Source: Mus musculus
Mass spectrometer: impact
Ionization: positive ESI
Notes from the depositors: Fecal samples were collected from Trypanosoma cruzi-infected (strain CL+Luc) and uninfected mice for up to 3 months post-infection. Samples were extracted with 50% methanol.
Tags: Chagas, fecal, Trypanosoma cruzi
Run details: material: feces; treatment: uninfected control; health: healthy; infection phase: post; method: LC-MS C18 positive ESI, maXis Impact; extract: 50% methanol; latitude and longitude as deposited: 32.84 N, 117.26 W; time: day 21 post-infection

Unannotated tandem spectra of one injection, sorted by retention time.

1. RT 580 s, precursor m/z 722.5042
89.065 61
99.085 78
115.080 65
117.094 100
133.090 80
157.125 68
175.137 99
177.117 61
447.278 50
668.108 62
668.444 61
707.475 53
719.465 91
719.793 68

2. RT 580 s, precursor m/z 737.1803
87.049 50
99.084 77
115.079 65
117.095 100
133.090 79
157.126 73
175.136 86
505.334 56
679.463 42
683.112 57
683.448 42
722.150 65
722.484 44
735.504 96

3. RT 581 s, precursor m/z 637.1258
117.095 88
133.090 41
175.137 45
233.177 39
389.252 56
432.273 49
447.295 61
461.292 39
490.316 38
505.337 43
634.084 81
634.418 100
634.750 64
635.087 37

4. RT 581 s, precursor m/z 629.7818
87.049 22
108.090 18
115.079 18
117.096 41
157.125 16
175.136 29
389.253 22
447.296 25
505.335 27
563.380 17
626.678 17
626.929 16
627.909 58
628.159 100

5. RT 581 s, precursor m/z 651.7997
117.095 91
175.135 78
389.253 94
447.293 100
505.334 73
563.380 65
629.422 80
629.753 60
648.692 69
648.755 69
648.940 67
649.096 67
649.429 82
650.173 62

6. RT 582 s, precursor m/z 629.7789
87.049 41
108.090 37
115.080 32
117.095 80
157.126 37
175.136 53
389.251 56
447.294 49
493.298 32
505.336 45
563.375 35
621.420 34
627.910 100
628.161 95

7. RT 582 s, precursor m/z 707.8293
89.064 35
99.085 43
115.079 50
117.096 100
133.090 77
157.127 86
175.137 87
177.117 42
233.177 45
439.280 38
653.422 43
704.785 39
705.120 47
705.472 38

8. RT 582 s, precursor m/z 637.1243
117.095 80
133.090 50
175.136 61
313.203 43
374.229 46
389.253 82
403.252 48
409.270 49
432.272 48
447.293 100
461.293 61
519.334 41
634.083 65
634.416 57

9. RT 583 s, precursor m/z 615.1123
87.049 68
99.085 61
108.091 94
115.079 65
117.095 97
157.126 68
175.137 96
333.190 57
389.253 73
391.234 48
447.294 100
449.275 49
505.334 61
563.376 48

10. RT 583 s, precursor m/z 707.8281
87.049 42
89.065 34
99.085 57
108.090 30
115.079 58
117.095 100
133.090 53
157.126 42
175.136 63
177.116 46
233.178 35
389.251 31
563.370 33
653.425 40

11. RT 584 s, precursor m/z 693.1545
87.049 66
99.085 38
115.080 69
117.095 100
133.089 66
157.126 68
175.135 71
177.119 39
233.180 44
419.263 40
593.386 39
690.120 55
690.455 71
691.477 97

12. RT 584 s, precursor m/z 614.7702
87.049 57
108.090 50
115.079 35
117.095 100
157.126 45
175.136 59
233.178 35
333.190 30
389.252 49
391.233 47
447.295 73
449.274 53
505.335 48
563.377 41

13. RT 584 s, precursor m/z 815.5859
117.095 62
175.135 68
186.128 47
233.179 44
389.254 51
447.295 71
505.337 62
563.379 55
621.418 57
679.462 58
737.503 49
812.893 74
813.225 100
813.563 71

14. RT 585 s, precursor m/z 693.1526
87.049 48
99.084 44
115.079 62
117.095 100
133.090 59
157.124 47
175.137 84
233.177 38
389.255 46
393.213 47
447.289 38
683.420 41
690.465 38
691.472 84

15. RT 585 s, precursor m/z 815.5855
117.095 65
175.137 54
186.127 52
389.253 49
447.293 71
505.337 67
563.378 63
621.420 62
679.459 56
737.503 47
812.893 70
813.227 100
813.558 70
813.897 51

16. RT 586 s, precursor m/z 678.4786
87.050 20
108.091 20
115.080 25
117.095 52
133.089 24
157.126 20
175.137 33
233.178 20
447.293 19
675.437 93
675.691 100
675.940 97
676.193 59
676.443 43

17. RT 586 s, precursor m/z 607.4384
117.096 100
133.090 58
175.137 51
233.178 49
388.247 45
389.252 73
405.248 44
446.287 53
447.295 91
475.309 46
505.337 61
605.065 43
605.395 56
605.901 47

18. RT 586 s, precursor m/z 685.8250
87.049 32
117.094 64
133.090 47
157.126 30
175.136 52
389.246 31
447.288 50
505.326 46
629.423 34
629.756 42
682.779 100
683.115 100
683.453 91
683.786 49

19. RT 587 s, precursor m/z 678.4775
87.049 38
89.065 31
99.085 47
108.090 30
115.080 43
117.095 86
133.090 41
157.126 36
175.136 62
233.177 32
675.441 100
675.690 98
675.938 74
676.193 42

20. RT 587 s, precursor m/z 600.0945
87.049 67
99.084 56
108.091 47
115.079 47
117.095 100
137.112 38
157.125 70
175.137 54
389.254 72
405.251 42
447.296 87
463.288 42
505.334 73
563.379 36

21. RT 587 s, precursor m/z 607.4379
117.095 93
157.125 44
175.136 63
388.245 50
389.253 93
405.246 49
409.268 51
417.267 65
446.287 50
447.293 100
463.287 48
504.326 58
505.334 67
605.897 59

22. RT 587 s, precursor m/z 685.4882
117.095 86
133.090 48
175.137 91
389.247 79
447.288 100
476.296 47
505.325 66
563.368 60
663.443 49
663.779 60
682.433 49
682.777 91
683.115 79
683.445 74

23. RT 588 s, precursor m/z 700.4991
117.094 41
175.137 28
389.251 30
411.246 30
447.292 34
505.341 36
527.334 32
678.121 82
678.456 100
678.789 64
697.450 39
697.791 36
698.125 36
698.456 31

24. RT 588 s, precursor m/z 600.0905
99.084 82
108.090 74
115.080 62
117.095 100
157.126 78
175.136 78
347.204 56
389.252 80
405.247 58
419.265 55
447.294 99
448.295 50
505.337 87
563.383 65

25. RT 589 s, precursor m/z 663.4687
87.049 45
89.064 38
99.086 44
108.091 48
115.079 71
117.095 100
133.090 47
157.126 49
175.137 79
233.177 48
389.253 51
419.262 48
505.334 49
595.366 46

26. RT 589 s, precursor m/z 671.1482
117.095 98
133.089 64
157.126 37
175.137 60
389.253 55
447.292 59
454.284 40
483.307 39
505.333 48
668.104 74
668.440 100
668.770 92
669.107 58
669.459 42

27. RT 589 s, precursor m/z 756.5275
99.085 42
117.095 92
175.136 52
380.248 51
409.270 68
438.289 68
447.292 53
467.312 100
467.811 43
496.331 89
496.834 47
525.352 55
525.854 42
554.373 53

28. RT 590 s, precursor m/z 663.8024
87.049 63
99.085 58
108.090 52
115.079 51
117.095 100
133.090 56
157.126 64
175.137 90
233.178 54
389.253 84
447.294 68
505.334 68
595.367 46
621.412 46

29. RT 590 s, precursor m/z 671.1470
117.095 100
133.090 63
175.136 78
389.254 86
396.244 54
425.264 54
447.294 91
454.285 72
483.307 58
505.337 68
621.418 56
668.101 65
668.441 74
668.771 65

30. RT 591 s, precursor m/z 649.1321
87.050 36
99.085 39
108.089 57
115.080 39
117.095 100
133.090 33
157.126 59
175.137 71
233.177 36
389.254 38
435.259 35
447.293 43
505.335 31
563.377 32

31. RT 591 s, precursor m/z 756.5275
117.095 66
175.136 55
389.254 44
409.269 78
438.290 66
438.791 49
447.292 66
467.310 78
467.811 49
496.334 100
496.832 49
505.336 46
525.354 75
554.373 57

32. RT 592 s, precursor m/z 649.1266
87.049 40
99.085 34
108.089 55
115.080 59
117.096 100
157.125 63
175.137 65
233.178 50
389.253 52
447.293 69
493.301 46
505.337 48
563.377 52
621.418 39

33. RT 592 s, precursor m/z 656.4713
117.095 58
175.137 41
233.178 38
377.217 39
389.253 60
447.295 63
461.294 46
490.312 44
653.426 100
653.677 69
653.764 41
653.927 50
654.099 44
654.432 45

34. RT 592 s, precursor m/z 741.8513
87.048 36
99.084 49
108.092 31
115.080 35
117.096 100
133.090 40
157.126 55
175.136 79
233.178 29
505.329 30
687.787 29
726.818 31
727.151 33
739.491 39

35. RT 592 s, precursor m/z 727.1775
87.049 47
99.086 56
115.080 62
117.096 100
133.089 76
175.137 83
233.176 54
493.298 46
672.783 47
673.109 45
678.447 49
723.473 51
724.133 50
724.482 48

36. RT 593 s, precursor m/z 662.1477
117.095 28
157.127 9
175.137 18
331.211 10
389.252 20
447.296 27
505.335 18
563.373 16
621.417 17
658.435 38
658.771 100
659.105 62
659.439 33
659.772 12

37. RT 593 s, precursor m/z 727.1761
87.049 42
89.065 35
99.085 45
115.079 53
117.096 100
133.089 52
157.127 45
175.137 72
177.116 41
233.179 37
453.290 33
673.114 34
709.468 36
711.449 35

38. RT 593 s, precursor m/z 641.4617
117.095 100
157.126 52
175.137 57
380.248 45
389.252 88
409.269 49
410.261 72
439.281 59
447.296 96
468.302 46
505.337 59
638.753 58
639.091 85
639.423 85

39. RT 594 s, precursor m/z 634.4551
87.049 27
99.085 20
108.090 25
117.095 40
157.127 20
175.137 27
389.251 31
447.295 34
505.338 24
631.412 78
631.663 100
631.914 76
632.165 56
632.415 26

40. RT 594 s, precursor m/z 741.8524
87.049 27
99.084 29
115.080 30
117.095 100
133.091 41
157.127 41
175.137 63
233.179 33
447.289 37
491.307 26
549.350 29
607.397 33
726.826 41
727.149 36

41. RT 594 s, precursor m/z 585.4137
87.048 74
115.080 55
117.095 80
157.127 54
175.136 77
389.251 55
438.287 44
447.297 100
491.317 49
505.332 53
549.381 38
563.382 79
583.381 38
583.887 43

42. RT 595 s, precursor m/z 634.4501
87.049 47
115.079 42
117.095 65
157.126 39
175.137 46
389.254 47
447.296 59
449.276 31
505.339 43
621.419 35
631.412 89
631.663 100
631.915 72
632.165 49

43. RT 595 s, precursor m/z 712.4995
99.085 51
115.079 45
117.095 100
133.090 60
157.127 61
175.138 67
177.117 37
233.178 49
388.246 37
463.291 38
709.471 49
709.802 42
710.477 60
710.732 42

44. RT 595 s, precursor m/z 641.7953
117.095 100
175.137 69
380.248 50
381.238 55
389.253 81
391.233 46
409.269 49
410.262 66
438.293 44
439.280 62
447.294 98
468.306 44
505.337 59
563.378 49

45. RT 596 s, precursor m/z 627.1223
117.095 100
175.137 64
380.247 51
388.247 46
389.254 75
417.266 56
438.291 52
446.288 71
447.295 69
475.311 60
504.329 50
505.336 62
624.079 59
624.415 52

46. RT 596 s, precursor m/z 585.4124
117.096 66
157.128 43
175.138 64
179.121 42
373.238 45
375.238 39
389.252 100
390.255 40
433.279 53
447.294 61
491.327 49
505.323 45
549.378 39
583.881 44

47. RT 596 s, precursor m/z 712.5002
99.085 54
115.080 61
117.095 100
133.089 97
157.126 72
175.137 96
233.179 54
447.292 69
505.337 56
621.416 48
679.457 50
709.465 59
710.475 52
710.732 51

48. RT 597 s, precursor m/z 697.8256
99.083 29
108.091 37
117.095 90
133.090 40
157.125 58
175.137 62
177.115 32
233.178 35
417.265 37
447.291 35
505.339 31
695.463 48
695.977 69
696.219 100

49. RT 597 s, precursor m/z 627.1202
117.095 87
175.137 68
380.248 43
388.246 51
389.254 73
405.245 48
409.269 55
417.268 54
438.291 49
446.288 70
447.296 100
475.308 63
505.335 61
563.380 41

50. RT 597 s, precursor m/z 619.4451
87.048 42
108.090 60
117.095 100
157.126 53
175.136 70
233.177 46
313.203 35
347.207 38
389.253 70
405.250 48
447.294 73
505.337 76
540.007 52
563.378 41

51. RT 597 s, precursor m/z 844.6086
117.095 61
447.295 74
505.336 51
563.379 55
621.422 58
737.503 53
790.194 67
790.525 97
790.862 64
841.589 57
841.919 85
842.249 100
842.582 99
842.916 63

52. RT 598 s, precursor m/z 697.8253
87.048 51
89.063 31
99.085 49
115.078 33
117.095 100
133.089 59
157.127 54
175.137 59
233.178 33
447.293 36
679.458 32
695.455 36
695.973 51
696.221 90

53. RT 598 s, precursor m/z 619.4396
87.049 62
99.085 49
108.090 74
115.079 34
117.096 100
157.126 68
175.137 86
233.179 41
389.252 73
405.248 36
447.297 86
505.335 78
540.006 54
563.375 44

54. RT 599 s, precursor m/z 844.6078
447.295 56
505.338 50
563.376 48
621.421 52
679.463 50
737.502 44
790.196 80
790.527 79
790.863 56
841.583 66
841.921 78
842.248 85
842.584 100
842.916 53

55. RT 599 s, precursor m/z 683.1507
108.090 53
115.079 37
117.095 100
133.090 45
137.110 42
157.126 64
175.137 65
233.178 42
419.263 35
663.446 38
679.451 71
679.695 75
679.948 49
680.453 56

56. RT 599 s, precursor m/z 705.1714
117.095 69
175.136 48
389.248 75
418.256 57
447.285 100
476.299 56
505.328 59
563.370 53
682.795 84
683.126 91
683.463 62
702.128 51
702.464 47
702.797 56

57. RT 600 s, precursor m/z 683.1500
87.049 52
99.085 71
108.090 79
115.079 71
117.095 100
133.091 45
157.127 46
175.138 80
233.178 42
389.255 51
447.291 54
563.373 46
679.453 70
679.698 62

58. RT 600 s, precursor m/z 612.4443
117.095 95
175.137 63
389.254 89
395.255 68
419.264 74
424.274 98
447.294 99
453.295 84
477.305 65
482.317 100
505.335 67
609.401 72
609.651 79
609.902 75

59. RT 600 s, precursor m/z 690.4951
115.079 60
117.095 100
157.127 54
175.136 73
363.200 51
425.262 70
447.294 81
454.285 59
483.306 65
505.336 58
634.429 62
687.454 51
687.785 69
688.119 75

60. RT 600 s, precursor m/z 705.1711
117.095 55
175.137 38
389.245 37
418.255 33
447.288 67
476.299 38
505.327 54
563.368 36
621.414 31
679.459 35
682.794 86
683.128 100
683.463 66
683.797 42
